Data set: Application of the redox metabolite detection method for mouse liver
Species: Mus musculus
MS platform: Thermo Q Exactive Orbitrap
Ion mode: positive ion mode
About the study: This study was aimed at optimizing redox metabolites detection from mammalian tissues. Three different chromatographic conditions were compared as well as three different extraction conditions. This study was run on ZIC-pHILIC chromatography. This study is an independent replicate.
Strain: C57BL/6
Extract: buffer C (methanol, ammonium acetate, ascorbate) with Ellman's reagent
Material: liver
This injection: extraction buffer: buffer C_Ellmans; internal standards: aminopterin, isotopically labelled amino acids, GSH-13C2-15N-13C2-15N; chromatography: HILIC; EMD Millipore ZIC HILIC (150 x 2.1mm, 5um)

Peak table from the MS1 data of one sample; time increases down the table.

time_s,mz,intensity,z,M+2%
337,132.107,5.2e4,-,-
337,132.106,3.9e4,-,-
337,261.121,3.8e4,-,-
338,84.081,4.9e4,-,-
338,111.092,4.4e4,-,-
338,144.927,3.6e4,-,-
340,240.078,1.4e5,-,-
340,144.109,9.7e4,-,-
340,132.097,6.5e4,-,-
340,388.987,4.7e4,-,-
340,250.051,4.5e4,-,-
340,90.091,4.3e4,-,-
340,452.394,4.1e4,-,-
340,153.091,3.8e4,-,-
340,535.265,3.2e4,-,-
340,138.055,2.7e4,-,-
341,85.028,2.1e5,-,-
341,168.077,6.5e4,-,-
341,806.939,4.8e4,-,-
341,758.219,3.4e4,-,-
341,280.104,3.3e4,-,-
341,280.162,3.0e4,-,-
341,159.157,2.8e4,-,-
343,152.070,6.3e4,-,-
343,533.387,5.1e4,-,-
343,308.279,4.8e4,-,-
343,284.331,3.8e4,-,-
343,188.176,3.3e4,-,-
343,277.237,2.8e4,-,-
344,271.140,6.4e4,-,-
344,155.081,5.6e4,-,-
344,101.060,4.4e4,-,-
344,237.169,4.4e4,-,-
344,752.513,4.2e4,-,-
344,174.992,3.6e4,-,-
346,367.005,1.8e5,-,-
346,123.040,7.1e4,-,-
346,304.175,6.9e4,-,-
346,213.160,6.5e4,-,-
346,157.133,5.8e4,-,-
346,266.088,5.6e4,-,-
346,874.780,4.4e4,-,-
347,127.061,1.8e5,-,-
347,410.969,1.3e5,-,-
347,76.076,1.1e5,-,-
347,102.091,1.1e5,-,-
347,204.097,8.2e4,-,-
347,194.084,7.8e4,-,-
347,325.143,6.2e4,-,-
347,178.035,3.8e4,-,-
347,226.159,3.6e4,-,-
349,205.120,3.2e5,-,-
349,546.464,6.3e4,-,-
349,205.115,5.9e4,-,-
349,250.188,5.2e4,-,-
349,432.238,5.0e4,-,-
349,75.093,3.4e4,-,-
350,204.088,1.6e5,-,-
350,204.104,1.5e5,-,-
350,232.129,1.4e5,-,-
350,116.070,1.3e5,-,-
350,284.098,1.1e5,-,-
350,165.051,6.7e4,-,-
350,159.117,6.6e4,-,-
350,430.156,6.2e4,-,-
350,115.123,6.1e4,-,-
350,580.322,5.8e4,-,-
352,186.112,1.7e5,-,-
352,184.060,1.6e5,-,-
352,139.050,1.6e5,-,-
352,315.149,1.6e5,-,-
352,157.061,6.9e4,-,-
352,150.027,6.8e4,-,-
352,174.112,5.5e4,-,-
353,448.060,2.4e5,-,-
353,264.155,1.6e5,-,-
353,193.154,1.5e5,-,-
353,342.177,1.5e5,-,-
353,207.079,1.3e5,-,-
353,215.102,1.0e5,-,-
353,233.113,1.0e5,-,-
353,152.082,9.7e4,-,-
353,257.053,9.0e4,-,-
353,207.057,7.8e4,-,-
355,313.051,2.1e5,-,-
355,309.041,1.6e5,-,-
355,509.160,1.5e5,-,-
355,156.077,1.3e5,-,-
355,110.071,1.1e5,-,-
355,394.352,1.0e5,-,-
355,617.178,9.2e4,-,-
355,180.076,8.9e4,-,-
355,202.071,7.3e4,-,-
356,204.044,2.2e5,-,-
356,102.091,1.6e5,-,-
356,204.156,9.7e4,-,-
356,292.066,9.3e4,-,-
358,575.123,2.4e5,-,-
358,188.092,1.8e5,-,-
358,415.211,1.3e5,-,-
358,183.078,1.2e5,-,-
358,98.984,8.6e4,-,-
359,118.076,2.6e5,-,-
359,100.112,2.0e5,-,-
359,576.410,1.5e5,-,-
359,332.096,1.4e5,-,-
359,270.084,1.3e5,-,-
359,136.105,1.2e5,-,-
359,462.146,1.2e5,-,-
359,373.061,1.1e5,-,-
359,444.331,1.1e5,-,-
359,293.074,1.1e5,-,-
359,199.169,1.0e5,-,-
359,106.086,9.9e4,-,-
361,519.115,1.4e5,-,-
362,118.099,2.8e5,-,-
362,92.110,1.3e5,-,-
362,416.373,8.9e4,-,-
364,308.047,2.8e5,-,-
364,473.177,2.3e5,-,-
364,664.461,1.2e5,-,-
364,434.334,1.2e5,-,-
365,497.133,2.9e5,-,-
365,261.242,1.2e5,-,-
365,577.413,7.3e4,-,-
367,479.149,2.0e5,-,-
367,91.770,8.8e4,-,-
368,140.068,3.1e5,-,-
368,283.128,1.3e5,-,-
368,191.175,8.7e4,-,-
370,104.053,3.3e5,-,-
370,176.139,1.0e5,-,-
370,207.159,8.9e4,-,-
370,493.285,7.4e4,-,-
371,147.076,1.9e5,-,-
371,233.051,1.0e5,-,-
371,570.456,8.5e4,-,-
371,297.058,8.2e4,-,-
371,417.040,8.2e4,-,-
373,409.183,1.4e5,-,-
373,102.055,1.4e5,-,-
373,394.352,1.1e5,-,-
373,227.079,1.1e5,-,-
373,399.148,1.1e5,-,-
373,253.129,8.2e4,-,-
373,209.154,7.5e4,-,-
374,227.043,3.4e5,-,-
374,84.044,2.0e5,-,-
374,249.061,1.5e5,-,-
374,143.082,1.5e5,-,-
376,119.086,1.1e5,-,-
376,399.346,9.3e4,-,-
376,252.997,8.7e4,-,-
376,360.201,5.0e4,-,-
377,243.053,9.7e4,-,-
377,159.092,9.3e4,-,-
377,350.326,7.9e4,-,-
377,161.092,6.3e4,-,-
377,878.811,3.6e4,-,-
379,403.305,9.4e4,-,-
379,170.970,9.3e4,-,-
379,930.846,4.6e4,-,-
380,482.405,7.7e4,-,-
380,520.436,5.3e4,-,-
380,354.123,4.2e4,-,-
380,262.176,3.4e4,-,-
380,850.782,3.3e4,-,-
380,208.191,2.9e4,-,-
380,298.096,2.7e4,-,-
382,318.190,8.2e4,-,-
382,288.144,6.1e4,-,-
382,460.269,6.1e4,-,-
382,327.078,5.1e4,-,-
382,275.258,3.9e4,-,-
383,139.050,3.3e5,1,-
383,160.018,1.4e5,-,-
383,114.055,1.2e5,-,-
383,176.128,1.1e5,-,-
383,237.196,9.3e4,-,-
383,203.103,7.2e4,-,-
383,493.408,4.5e4,-,-
383,326.378,4.1e4,-,-
383,341.397,3.1e4,-,-
383,75.093,3.0e4,-,-
385,380.337,5.9e4,-,-
385,476.321,4.1e4,-,-
385,333.299,3.9e4,-,-
385,190.050,3.6e4,-,-
385,684.612,2.6e4,-,-
386,316.175,1.9e5,1,-
386,362.217,8.2e4,-,-
386,236.998,6.0e4,-,-
388,128.953,2.9e5,-,-
388,295.128,2.3e5,1,-
388,407.269,2.2e5,-,-
388,319.136,1.3e5,-,-
388,492.405,1.2e5,-,-
388,214.253,4.8e4,-,-
389,437.345,8.4e4,-,-
389,140.059,6.7e4,-,-
389,146.081,6.5e4,-,-
389,263.171,4.8e4,-,-
389,187.096,3.2e4,-,-
389,157.134,3.1e4,-,-
389,537.355,3.1e4,-,-
389,138.012,3.0e4,-,-
391,201.087,3.7e5,1,-
391,838.163,2.2e5,-,-
391,207.057,1.9e5,-,-
391,138.050,1.8e5,-,-
391,139.123,1.4e5,-,-
391,262.165,8.5e4,-,-
391,312.167,7.3e4,-,-
391,784.582,6.4e4,-,-
391,185.092,5.7e4,-,-
391,203.183,5.7e4,-,-
391,179.064,5.4e4,-,-
391,142.123,5.3e4,-,-
391,656.581,5.0e4,-,-
391,107.070,4.7e4,-,-
391,195.088,4.6e4,-,-
391,787.602,4.3e4,-,-
391,142.086,3.8e4,-,-
391,185.117,3.8e4,-,-
391,210.196,3.6e4,-,-
391,308.279,3.5e4,-,-
391,556.441,3.3e4,-,-
391,189.123,3.2e4,-,-
391,448.350,3.1e4,-,-
392,468.389,6.8e4,-,-
392,138.062,3.8e4,-,-
392,342.212,3.7e4,-,-
392,860.141,3.6e4,-,-
392,138.098,2.7e4,-,-
394,159.076,2.7e5,-,-
394,244.092,1.7e5,-,-
394,111.055,1.6e5,-,-
394,306.191,1.3e5,-,-
394,144.927,9.5e4,-,-
394,173.165,5.4e4,-,-
394,166.097,5.0e4,-,-
394,214.180,4.7e4,-,-
394,684.201,4.5e4,-,-
395,839.166,5.9e4,-,-
395,196.980,5.7e4,-,-
395,139.052,2.6e4,-,-
395,612.181,2.6e4,-,-
397,204.087,1.8e5,-,-
397,112.050,1.6e5,-,-
397,186.076,6.9e4,-,-
397,322.187,5.0e4,-,-
397,158.058,4.3e4,-,-
397,267.155,3.8e4,-,-
397,477.397,3.5e4,-,-
397,173.119,3.3e4,-,-
397,601.522,3.1e4,-,-
397,206.122,3.0e4,-,-
397,190.972,2.9e4,-,-
397,186.112,2.8e4,-,-
397,234.918,2.7e4,-,-
398,275.159,6.4e4,-,-
398,340.971,3.7e4,-,-
398,206.067,3.6e4,-,-
398,201.052,3.2e4,-,-
400,266.074,1.2e5,-,-
400,162.112,6.6e4,-,-
400,222.097,6.4e4,-,-
400,138.091,2.7e4,-,-
400,238.180,2.6e4,-,-
401,205.118,3.0e5,-,-
401,187.108,1.7e5,-,-
401,229.154,9.2e4,-,-
401,250.086,8.4e4,-,-
401,283.126,6.2e4,-,-
401,451.007,5.9e4,-,-
401,546.463,4.4e4,-,-
401,143.107,4.3e4,-,-
401,139.112,3.7e4,-,-
401,170.118,3.0e4,-,-
401,168.123,3.0e4,-,-
401,242.284,2.9e4,-,-
403,464.373,2.1e5,-,-
403,245.160,1.8e5,-,-
403,284.196,1.6e5,-,-
403,224.113,1.2e5,-,-
403,806.569,1.1e5,-,-
403,191.103,1.0e5,-,-
403,435.300,7.7e4,-,-
403,786.598,6.0e4,-,-
403,269.113,5.9e4,-,-
403,397.100,5.7e4,-,-
403,294.181,4.4e4,-,-
403,188.092,3.9e4,-,-
403,808.580,3.1e4,-,-
403,191.111,3.1e4,-,-
403,752.513,2.7e4,-,-
404,174.998,2.3e5,-,-
404,267.058,6.1e4,-,-
404,352.123,4.1e4,-,-
404,157.170,3.2e4,-,-
406,246.094,5.3e4,-,-
406,217.068,4.1e4,-,-
406,316.102,3.6e4,-,-
406,198.099,3.3e4,-,-
406,183.102,3.1e4,-,-
406,182.048,3.0e4,-,-
407,367.143,1.2e5,-,-
407,190.050,4.1e4,-,-
407,358.201,3.5e4,-,-
407,200.122,3.5e4,-,-
407,151.112,3.3e4,-,-
407,385.256,3.2e4,-,-
407,194.175,3.1e4,-,-
407,162.998,2.9e4,-,-
407,214.191,2.6e4,-,-
409,282.083,1.6e5,-,-
409,292.175,5.9e4,-,-
409,807.571,5.5e4,-,-
409,493.350,4.9e4,-,-
409,220.118,4.7e4,-,-
409,170.165,4.5e4,-,-
409,289.273,3.9e4,-,-
409,631.122,3.8e4,-,-
409,557.246,3.5e4,-,-
409,364.136,3.4e4,-,-
409,509.323,3.3e4,-,-
410,282.119,2.6e5,-,-
410,153.041,8.6e4,-,-
410,360.201,6.3e4,-,-
410,190.997,3.8e4,-,-
410,186.149,3.8e4,-,-
410,104.074,3.2e4,-,-
410,109.101,3.1e4,-,-
410,549.413,2.6e4,-,-
412,188.128,2.9e5,-,-
412,175.023,2.2e5,-,-
412,197.005,1.7e5,-,-
412,212.978,3.9e4,-,-
412,618.181,3.8e4,-,-
412,314.160,3.6e4,-,-
412,195.088,2.7e4,-,-
413,244.079,1.9e5,-,-
413,218.986,6.8e4,-,-
413,261.121,5.3e4,-,-
413,521.381,5.1e4,-,-
415,226.180,7.0e4,-,-
415,621.439,3.3e4,-,-
415,172.141,2.8e4,-,-
415,106.086,2.6e4,-,-
416,160.097,2.4e5,-,-
416,197.053,1.7e5,-,-
416,414.006,1.3e5,-,-
416,185.165,6.4e4,-,-
416,150.112,5.7e4,-,-
416,81.045,4.2e4,-,-
416,260.053,3.4e4,-,-
416,220.182,3.3e4,-,-
416,169.122,3.2e4,-,-
416,319.284,2.9e4,-,-
416,166.107,2.9e4,-,-
416,155.010,2.7e4,-,-
418,158.045,2.6e5,-,-
418,118.083,9.4e4,-,-
418,188.103,8.9e4,-,-
418,684.612,3.8e4,-,-
418,189.132,3.5e4,-,-
418,903.818,2.9e4,-,-
419,175.071,3.5e5,-,-
419,273.048,5.5e4,-,-
419,238.086,3.0e4,-,-
421,162.050,1.4e5,-,-
421,257.074,1.1e5,-,-
421,192.074,8.5e4,-,-
421,370.090,7.6e4,-,-
421,148.025,5.3e4,-,-
421,256.048,3.2e4,-,-
421,185.092,3.0e4,-,-
422,616.176,2.6e5,-,-
422,573.491,7.3e4,-,-
422,412.058,6.5e4,-,-
422,588.447,6.3e4,-,-
422,171.090,5.0e4,-,-
422,580.322,3.8e4,-,-
422,326.084,3.4e4,-,-
424,390.076,2.3e5,1,-
424,326.378,4.5e4,-,-
424,184.181,3.6e4,-,-
424,733.255,3.5e4,-,-
424,616.477,3.5e4,-,-
424,423.179,3.5e4,-,-
424,238.180,2.7e4,-,-
425,120.065,2.2e5,-,-
425,288.203,1.9e5,-,-
425,177.087,1.8e5,-,-
425,217.118,1.2e5,-,-
425,193.143,7.4e4,-,-
425,129.102,6.4e4,-,-
425,118.091,6.4e4,-,-
425,216.123,5.7e4,-,-
425,77.091,4.9e4,-,-
